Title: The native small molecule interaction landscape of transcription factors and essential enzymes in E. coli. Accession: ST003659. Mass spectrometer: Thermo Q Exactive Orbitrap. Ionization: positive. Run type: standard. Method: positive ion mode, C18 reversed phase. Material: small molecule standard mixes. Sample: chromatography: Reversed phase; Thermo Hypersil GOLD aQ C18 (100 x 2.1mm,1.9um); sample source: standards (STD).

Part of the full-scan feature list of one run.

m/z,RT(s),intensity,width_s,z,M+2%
337.162,515,4.7e4,27,-,-
198.185,515,4.3e4,12,-,-
163.075,515,4.3e4,30,-,-
167.070,515,4.2e4,11,-,-
367.282,515,4.1e4,8,-,-
318.957,516,5.0e4,16,-,-
291.157,516,4.8e4,14,-,-
312.326,516,4.6e4,8,-,-
339.141,516,4.5e4,25,-,-
271.226,516,4.4e4,17,-,-
253.252,516,4.2e4,45,-,-
185.153,516,4.1e4,15,-,-
632.456,517,1.2e5,8,-,-
665.486,517,8.6e4,10,-,-
573.496,517,5.5e4,6,-,-
193.158,517,4.5e4,22,-,-
353.341,517,4.3e4,21,-,-
258.279,517,4.1e4,11,-,-
678.463,518,1.9e5,7,1,-
299.305,518,1.7e5,8,-,-
543.542,518,1.1e5,6,-,-
622.624,518,1.0e5,7,-,-
633.460,518,8.2e4,7,-,-
551.514,518,7.1e4,7,-,-
866.555,518,5.8e4,28,-,-
286.930,518,5.6e4,10,-,-
768.922,518,5.5e4,17,-,-
277.141,518,5.5e4,21,-,-
335.183,518,5.2e4,14,-,-
265.216,518,5.2e4,58,-,-
164.115,518,4.7e4,14,-,-
395.388,518,4.6e4,14,-,-
339.198,518,4.4e4,51,-,-
380.303,518,4.3e4,10,-,-
537.202,519,9.9e4,8,-,-
254.247,519,7.1e4,11,-,-
155.107,519,4.7e4,55,-,-
571.461,519,4.7e4,56,-,-
490.425,520,1.2e5,7,-,-
495.379,520,7.8e4,4,-,-
